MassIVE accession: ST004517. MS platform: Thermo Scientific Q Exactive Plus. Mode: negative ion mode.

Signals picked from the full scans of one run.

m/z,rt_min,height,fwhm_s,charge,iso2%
281.1397,7.76,9.2e4,3,1,-
705.3553,7.77,9.8e4,9,1,-
160.0405,7.78,2.7e5,4,-,-
784.4414,7.79,2.4e5,3,1,11
85.2723,7.79,7.8e4,3,-,-
455.1686,7.81,2.4e5,4,1,5
335.1615,7.82,7.0e5,4,1,3
781.4303,7.82,5.1e5,6,1,11
303.1352,7.82,1.2e5,5,1,-
259.1453,7.82,1.2e5,4,1,-
798.4211,7.82,7.9e4,9,1,-
390.2036,7.82,7.2e4,4,-,-
319.1300,7.86,6.0e5,6,1,2
343.1400,7.86,2.9e5,4,1,-
851.4988,7.86,8.2e4,3,1,16
257.1662,7.87,1.9e5,3,1,-
424.1919,7.87,9.1e4,3,1,-
378.1858,7.87,8.8e4,3,1,-
89.0245,7.88,7.8e5,5,-,-
146.9659,7.88,5.1e5,9,-,-
503.2324,7.88,8.9e4,3,1,-
445.1903,7.89,1.9e5,4,-,-
383.1973,7.89,1.0e5,3,1,-
446.1934,7.90,1.3e5,4,-,-
289.1658,7.91,2.5e5,3,1,-
209.0456,7.91,2.5e5,4,1,-
271.1917,7.91,7.7e4,3,-,-
311.0774,7.91,7.5e4,9,1,-
231.1238,7.92,2.3e5,4,1,-
567.3144,7.94,6.6e5,3,1,5
630.3102,7.94,1.2e5,3,1,-
366.2032,7.94,8.4e4,3,-,-
592.2439,7.94,7.6e4,4,1,-
241.1082,7.95,8.4e5,4,1,-
305.1507,7.95,1.9e5,3,1,-
197.8079,7.95,1.4e5,6,-,-
90.1641,7.95,1.1e5,3,-,-
195.8109,7.95,1.1e5,6,-,-
749.4029,7.95,9.9e4,8,1,-
422.1755,7.96,7.2e5,3,1,-
828.4684,7.96,2.7e5,4,1,14
509.2188,7.96,1.9e5,3,1,-
795.4097,7.96,7.4e4,8,1,16
447.1775,7.96,1.5e5,13,1,-
572.2144,7.96,1.2e5,3,1,-
440.1319,7.96,1.0e5,2,1,-
145.0429,7.96,8.9e4,5,-,-
287.1501,7.98,4.5e5,3,1,3
310.1297,7.98,3.5e5,5,1,-
245.1296,7.98,2.2e5,4,1,-
825.4576,7.98,5.1e5,6,1,10
413.1640,8.00,1.7e5,3,1,-
269.1033,8.02,9.6e4,4,1,-
146.9660,8.03,5.7e5,3,-,-
307.1665,8.03,2.0e5,4,1,-
237.1246,8.03,1.1e5,3,1,-
237.0622,8.04,6.8e5,4,1,6
482.2661,8.04,1.2e5,3,1,-
300.0578,8.04,1.1e5,3,-,-
545.2617,8.04,7.4e4,3,1,-
361.9271,8.04,7.3e4,4,-,-
197.0821,8.06,1.7e5,4,1,-
415.1361,8.06,1.2e5,4,1,-
167.0715,8.07,6.1e5,4,1,-
341.1244,8.07,5.4e5,4,1,-
387.1300,8.08,1.4e5,3,1,-
779.4511,8.08,7.1e5,3,1,12
146.9660,8.09,5.8e5,3,-,-
401.1091,8.10,8.4e4,3,1,-
872.5217,8.11,2.2e5,3,1,11
95.0560,8.11,8.1e4,3,-,-
445.1902,8.12,8.5e5,3,1,-
157.0870,8.12,2.3e5,3,1,-
354.2400,8.12,1.1e5,3,1,-
359.1251,8.12,1.1e5,4,1,-
454.1476,8.13,9.4e4,3,1,-
485.2217,8.14,1.0e5,3,1,-
869.5103,8.15,3.8e5,6,1,13
475.2198,8.16,2.3e5,6,1,4
320.1334,8.16,7.9e4,3,1,-
519.3328,8.18,9.2e4,3,1,-
793.4306,8.18,7.7e4,8,1,12
457.2092,8.18,8.6e5,8,1,3
592.2448,8.18,9.8e4,3,1,-
424.1914,8.19,5.7e5,3,1,4
383.1825,8.22,1.5e5,3,1,-
209.0796,8.23,1.4e5,3,1,-
823.4782,8.24,6.2e5,3,1,12
259.1816,8.24,9.7e4,3,1,-
220.0980,8.24,8.8e4,4,-,-
365.2080,8.26,1.8e5,3,1,-
99.9479,8.26,7.6e4,3,-,-
303.1351,8.26,5.7e5,5,1,2
319.1299,8.26,3.8e5,3,-,-
173.0819,8.26,2.5e5,4,1,-
916.5499,8.26,1.9e5,3,1,16
487.2371,8.26,1.5e5,3,-,-
275.1402,8.26,1.1e5,3,1,-
335.1613,8.27,6.6e5,3,1,2
259.1453,8.27,1.5e5,4,1,-
